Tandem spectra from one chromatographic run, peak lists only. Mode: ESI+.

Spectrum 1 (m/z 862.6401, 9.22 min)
[184.073, 100] / [185.073, 15] / [603.533, 39] / [604.536, 11] / [605.532, 7] / [605.562, 6] / [742.590, 8] / [800.513, 6] / [858.736, 8] / [859.727, 7]

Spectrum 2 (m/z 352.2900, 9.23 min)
[86.097, 7] / [95.085, 5] / [96.079, 6] / [145.048, 8] / [184.073, 100] / [185.072, 11] / [263.755, 4] / [264.267, 54] / [265.268, 17] / [266.271, 7]

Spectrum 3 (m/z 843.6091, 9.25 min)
[146.981, 10] / [181.026, 3] / [184.072, 100] / [655.567, 11] / [657.570, 5] / [783.527, 14] / [784.533, 4] / [785.537, 5] / [841.695, 4] / [843.603, 9]

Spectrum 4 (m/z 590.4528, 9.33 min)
[86.105, 9] / [104.106, 32] / [125.004, 8] / [181.025, 22] / [184.073, 55] / [185.077, 10] / [240.100, 31] / [587.542, 30] / [588.544, 37] / [590.459, 100]

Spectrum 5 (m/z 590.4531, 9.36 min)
[104.107, 22] / [124.997, 22] / [166.061, 11] / [181.025, 27] / [184.071, 54] / [240.099, 25] / [241.102, 11] / [587.555, 13] / [588.557, 24] / [590.456, 100]

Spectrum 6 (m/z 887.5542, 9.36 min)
[184.075, 100] / [283.016, 20] / [300.077, 10] / [341.298, 21] / [362.269, 12] / [625.521, 11] / [627.540, 14] / [628.526, 13] / [629.550, 22] / [885.555, 12]

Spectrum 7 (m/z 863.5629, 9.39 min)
[146.982, 6] / [184.074, 100] / [184.122, 5] / [185.073, 10] / [189.113, 6] / [203.182, 6] / [264.265, 8] / [603.475, 6] / [603.537, 49] / [604.532, 10]

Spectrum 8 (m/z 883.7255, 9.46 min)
[124.999, 3] / [184.073, 100] / [185.076, 12] / [186.080, 4] / [603.532, 3] / [604.537, 3] / [879.700, 7] / [880.709, 14] / [881.712, 6]

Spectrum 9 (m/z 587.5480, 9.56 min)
[95.088, 5] / [101.073, 7] / [181.027, 6] / [184.069, 6] / [240.098, 8] / [299.139, 4] / [331.169, 5] / [527.352, 5] / [529.375, 7] / [587.547, 100]

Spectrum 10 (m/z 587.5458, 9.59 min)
[177.091, 7] / [184.072, 9] / [202.116, 7] / [213.121, 6] / [240.102, 7] / [256.156, 7] / [299.139, 18] / [486.345, 8] / [529.359, 13] / [587.552, 100]

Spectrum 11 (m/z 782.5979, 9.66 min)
[184.073, 100] / [185.077, 3] / [337.273, 8] / [361.273, 13] / [362.277, 4] / [389.304, 19] / [390.306, 5] / [392.295, 4] / [420.324, 3] / [641.588, 4]

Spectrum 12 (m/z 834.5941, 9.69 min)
[184.073, 100] / [236.236, 9] / [264.268, 21] / [474.468, 9] / [492.476, 34] / [493.480, 14] / [649.519, 8] / [773.506, 9] / [816.587, 9] / [832.580, 13]

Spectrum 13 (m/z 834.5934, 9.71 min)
[184.072, 100] / [236.236, 26] / [264.268, 58] / [474.462, 17] / [492.475, 84] / [493.476, 25] / [816.577, 14] / [817.591, 11] / [832.585, 12] / [834.588, 11]

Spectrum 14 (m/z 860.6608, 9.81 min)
[133.090, 9] / [184.073, 100] / [185.077, 15] / [500.486, 8] / [518.490, 11] / [604.546, 8] / [843.627, 8] / [856.719, 10] / [858.582, 9] / [858.700, 10]

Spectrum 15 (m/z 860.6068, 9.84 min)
[184.072, 100] / [262.252, 47] / [263.258, 12] / [500.485, 16] / [501.489, 10] / [518.495, 81] / [519.496, 39] / [604.538, 8] / [842.595, 29] / [856.706, 13]

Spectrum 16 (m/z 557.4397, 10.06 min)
[107.080, 12] / [123.040, 7] / [225.049, 7] / [283.276, 11] / [311.288, 13] / [385.284, 8] / [419.168, 7] / [496.356, 7] / [537.407, 12] / [557.438, 100]

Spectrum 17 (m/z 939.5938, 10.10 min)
[471.246, 6] / [472.244, 8] / [527.303, 9] / [528.303, 10] / [581.239, 6] / [584.371, 5] / [694.372, 8] / [732.432, 5] / [750.416, 5] / [939.600, 100]

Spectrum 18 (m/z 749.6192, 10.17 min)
[184.072, 100] / [185.076, 13] / [605.548, 16] / [606.549, 8] / [746.600, 5]

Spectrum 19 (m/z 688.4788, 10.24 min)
[184.073, 100] / [191.128, 8] / [308.149, 9] / [327.181, 7] / [514.259, 8] / [575.321, 7] / [627.428, 7] / [629.472, 8] / [686.454, 11] / [688.475, 33]

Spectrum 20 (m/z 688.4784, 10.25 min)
[124.997, 8] / [181.046, 8] / [184.072, 100] / [296.212, 10] / [308.147, 8] / [435.282, 8] / [628.456, 26] / [629.451, 9] / [686.455, 9] / [688.478, 48]

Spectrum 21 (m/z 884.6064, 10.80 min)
[184.075, 18] / [880.704, 7] / [881.485, 3] / [884.607, 100]

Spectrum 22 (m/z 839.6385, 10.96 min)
[118.082, 11] / [184.073, 100] / [184.117, 19] / [573.380, 14] / [632.554, 9] / [779.552, 9] / [780.561, 8] / [835.615, 12] / [836.593, 12] / [839.630, 28]

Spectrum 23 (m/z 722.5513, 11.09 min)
[184.072, 100] / [185.075, 13] / [269.226, 4] / [337.271, 5] / [361.274, 18] / [362.279, 4] / [364.258, 12] / [719.579, 4] / [720.585, 8] / [722.552, 76]

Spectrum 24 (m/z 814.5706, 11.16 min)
[184.073, 100] / [185.080, 10] / [207.999, 10] / [755.501, 3] / [759.523, 9] / [810.593, 3] / [812.615, 5] / [814.570, 4]

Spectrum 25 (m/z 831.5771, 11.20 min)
[164.012, 4] / [184.072, 100] / [185.075, 13] / [472.318, 3] / [505.380, 4] / [647.501, 6] / [651.535, 4] / [828.566, 3] / [828.679, 6] / [831.576, 15]

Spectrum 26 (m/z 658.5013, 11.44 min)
[265.124, 8] / [276.115, 7] / [308.296, 8] / [544.352, 19] / [546.366, 21] / [547.430, 8] / [655.583, 8] / [656.491, 49] / [656.621, 9] / [658.496, 100]

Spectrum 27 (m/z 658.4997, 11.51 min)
[227.094, 7] / [337.200, 6] / [399.160, 6] / [421.949, 8] / [434.255, 13] / [435.250, 7] / [546.373, 40] / [547.397, 14] / [655.496, 6] / [658.500, 100]

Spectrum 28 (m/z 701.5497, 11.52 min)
[121.099, 6] / [177.090, 6] / [184.071, 100] / [185.075, 8] / [279.264, 5] / [284.295, 12] / [337.271, 29] / [364.268, 11] / [522.524, 12] / [523.520, 7]

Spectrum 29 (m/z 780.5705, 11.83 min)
[184.072, 100] / [337.270, 15] / [361.270, 22] / [387.288, 14] / [389.306, 47] / [390.306, 22] / [391.319, 14] / [420.323, 21] / [723.511, 14] / [724.501, 14]

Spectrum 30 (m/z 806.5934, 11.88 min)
[146.982, 56] / [184.073, 100] / [189.161, 15] / [337.279, 16] / [361.269, 45] / [603.544, 20] / [623.497, 20] / [625.517, 23] / [749.505, 41] / [751.523, 16]

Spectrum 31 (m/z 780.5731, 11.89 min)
[146.981, 21] / [184.072, 100] / [337.275, 11] / [361.273, 13] / [577.517, 12] / [597.490, 16] / [599.498, 26] / [721.473, 19] / [722.480, 12] / [723.499, 13]

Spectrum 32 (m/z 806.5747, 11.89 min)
[146.982, 30] / [184.074, 100] / [361.271, 16] / [603.532, 14] / [625.514, 22] / [627.525, 14] / [747.482, 13] / [749.514, 25] / [751.513, 17] / [806.583, 19]

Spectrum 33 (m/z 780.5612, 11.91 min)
[146.981, 49] / [184.073, 100] / [361.272, 13] / [389.305, 15] / [577.512, 19] / [597.485, 18] / [599.501, 26] / [721.477, 21] / [723.496, 44] / [780.551, 45]

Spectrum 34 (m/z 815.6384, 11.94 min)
[146.983, 7] / [184.072, 100] / [185.075, 15] / [757.513, 5] / [759.522, 6] / [760.518, 3] / [811.599, 7] / [812.612, 6] / [813.609, 5] / [815.630, 6]

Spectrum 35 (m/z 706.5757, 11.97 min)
[177.043, 6] / [184.075, 100] / [185.076, 7] / [296.158, 7] / [478.330, 6] / [548.393, 6] / [563.526, 8] / [564.536, 9] / [703.580, 7] / [704.574, 9]

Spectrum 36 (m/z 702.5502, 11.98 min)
[119.083, 8] / [184.070, 100] / [337.269, 29] / [338.277, 19] / [339.284, 9] / [365.264, 12] / [563.531, 10] / [645.352, 10] / [646.369, 12] / [699.472, 9]

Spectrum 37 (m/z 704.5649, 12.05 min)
[177.084, 5] / [184.074, 100] / [185.077, 10] / [270.984, 6] / [338.283, 5] / [561.518, 6] / [562.521, 9] / [563.535, 7] / [645.364, 24] / [646.364, 9]

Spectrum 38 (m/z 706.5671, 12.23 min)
[104.112, 12] / [178.167, 8] / [184.071, 100] / [185.075, 14] / [186.078, 12] / [197.159, 8] / [235.094, 8] / [563.539, 12] / [564.557, 9] / [706.571, 10]

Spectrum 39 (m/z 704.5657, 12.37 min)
[95.084, 5] / [184.072, 100] / [185.072, 15] / [339.283, 9] / [340.299, 8] / [500.473, 5] / [563.543, 20] / [645.574, 5] / [701.529, 7] / [702.502, 5]

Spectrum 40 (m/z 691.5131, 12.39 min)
[119.034, 9] / [184.074, 19] / [255.118, 6] / [339.284, 7] / [435.275, 6] / [580.418, 9] / [674.609, 7] / [689.498, 34] / [689.590, 7] / [691.514, 100]

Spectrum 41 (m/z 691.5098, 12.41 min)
[145.100, 6] / [184.071, 9] / [189.115, 5] / [348.266, 5] / [379.308, 6] / [433.179, 6] / [579.378, 10] / [580.387, 13] / [689.479, 5] / [691.510, 100]

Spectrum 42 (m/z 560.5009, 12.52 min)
[111.041, 6] / [123.041, 9] / [165.091, 5] / [179.186, 6] / [206.095, 6] / [309.129, 4] / [560.505, 100]

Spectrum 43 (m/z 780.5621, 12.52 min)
[146.981, 32] / [184.072, 100] / [361.271, 14] / [362.277, 15] / [389.304, 17] / [597.486, 14] / [599.496, 15] / [721.483, 22] / [723.491, 25] / [780.551, 22]

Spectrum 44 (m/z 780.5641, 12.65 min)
[146.981, 65] / [184.074, 100] / [185.076, 21] / [361.266, 14] / [389.310, 12] / [390.303, 17] / [598.490, 21] / [599.500, 42] / [721.479, 22] / [723.494, 28]

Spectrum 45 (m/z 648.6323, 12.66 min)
[133.106, 7] / [252.271, 23] / [264.269, 100] / [265.278, 14] / [266.278, 10] / [282.285, 7] / [284.300, 9] / [299.123, 7] / [633.659, 7] / [641.416, 6]

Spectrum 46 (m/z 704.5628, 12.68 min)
[121.100, 6] / [124.996, 6] / [165.160, 6] / [184.072, 100] / [279.279, 6] / [322.171, 6] / [338.277, 10] / [341.288, 6] / [563.535, 12] / [564.542, 6]

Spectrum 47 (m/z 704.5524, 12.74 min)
[184.074, 100] / [252.134, 7] / [286.145, 14] / [322.166, 10] / [339.281, 19] / [364.252, 6] / [434.295, 8] / [435.299, 8] / [563.794, 6] / [704.556, 18]

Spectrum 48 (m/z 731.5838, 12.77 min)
[184.074, 100] / [185.079, 6] / [337.275, 14] / [339.291, 16] / [340.290, 5] / [392.292, 6] / [393.302, 4] / [523.504, 4] / [589.552, 4] / [728.545, 4]

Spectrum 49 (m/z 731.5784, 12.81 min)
[109.101, 5] / [184.073, 100] / [306.277, 9] / [337.276, 27] / [338.274, 8] / [339.288, 40] / [392.288, 11] / [393.317, 5] / [589.549, 8] / [590.557, 6]

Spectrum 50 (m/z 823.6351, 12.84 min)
[184.073, 100] / [185.080, 5] / [641.439, 4] / [760.509, 5] / [763.568, 8] / [764.580, 5] / [765.597, 4] / [766.569, 4] / [808.573, 4] / [823.647, 10]

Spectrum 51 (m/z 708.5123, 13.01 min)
[184.072, 17] / [439.200, 9] / [495.265, 42] / [496.265, 15] / [551.329, 55] / [552.334, 30] / [607.392, 100] / [608.392, 36] / [663.451, 80] / [664.451, 40]

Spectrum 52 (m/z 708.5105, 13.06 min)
[184.073, 22] / [439.204, 15] / [495.264, 69] / [496.271, 21] / [551.328, 90] / [552.332, 25] / [607.392, 100] / [608.398, 40] / [663.452, 80] / [664.458, 33]

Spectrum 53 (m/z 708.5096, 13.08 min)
[184.073, 29] / [439.202, 9] / [495.265, 52] / [496.265, 18] / [551.329, 89] / [552.332, 28] / [607.389, 100] / [608.393, 39] / [663.450, 62] / [664.454, 28]

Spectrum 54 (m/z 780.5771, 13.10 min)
[146.982, 23] / [184.073, 100] / [337.269, 10] / [361.272, 27] / [389.303, 22] / [392.295, 10] / [577.527, 10] / [597.488, 17] / [599.501, 20] / [723.498, 17]

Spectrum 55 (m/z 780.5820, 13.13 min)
[146.981, 22] / [184.072, 100] / [337.273, 13] / [361.272, 25] / [389.303, 20] / [577.515, 12] / [599.499, 16] / [641.582, 12] / [721.478, 12] / [723.493, 17]

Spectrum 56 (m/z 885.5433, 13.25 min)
[86.095, 9] / [184.075, 46] / [283.016, 100] / [339.285, 6] / [604.536, 8] / [605.546, 12] / [625.510, 7] / [627.529, 11] / [883.526, 10] / [885.546, 22]

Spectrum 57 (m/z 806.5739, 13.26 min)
[146.981, 36] / [184.073, 100] / [623.499, 9] / [625.514, 26] / [627.526, 11] / [747.486, 10] / [749.508, 24] / [750.514, 10] / [751.519, 11] / [806.570, 17]

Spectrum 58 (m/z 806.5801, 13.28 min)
[146.980, 18] / [184.073, 100] / [207.997, 10] / [361.270, 7] / [623.501, 9] / [625.515, 22] / [626.534, 7] / [627.534, 10] / [749.505, 20] / [751.517, 7]

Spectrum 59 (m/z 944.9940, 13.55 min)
[169.084, 37] / [523.319, 37] / [577.293, 27] / [743.741, 28] / [753.748, 28] / [785.724, 27] / [812.903, 35] / [820.446, 29] / [879.065, 28] / [945.000, 100]

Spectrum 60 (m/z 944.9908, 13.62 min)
[187.004, 28] / [201.130, 39] / [385.167, 27] / [741.297, 55] / [745.555, 26] / [749.426, 26] / [765.360, 31] / [778.878, 41] / [802.359, 39] / [944.993, 100]

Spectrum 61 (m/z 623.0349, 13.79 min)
[192.999, 56] / [239.089, 65] / [331.950, 62] / [354.851, 54] / [361.117, 60] / [371.811, 56] / [410.422, 52] / [419.320, 49] / [507.901, 52] / [540.003, 100]

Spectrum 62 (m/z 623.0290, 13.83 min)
[332.854, 51] / [375.865, 59] / [393.971, 64] / [413.966, 63] / [417.241, 68] / [515.784, 74] / [540.014, 100] / [545.403, 48] / [558.020, 86] / [623.033, 99]

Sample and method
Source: Homo sapiens
MS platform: maXis
Extract: ethyl acetate and methanol
Clinical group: cystic fibrosis
Material: sputum
Method: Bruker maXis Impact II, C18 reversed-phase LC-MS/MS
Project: Longitudinal CF Sputum Samples
Tags: Cystic Fibrosis
Repository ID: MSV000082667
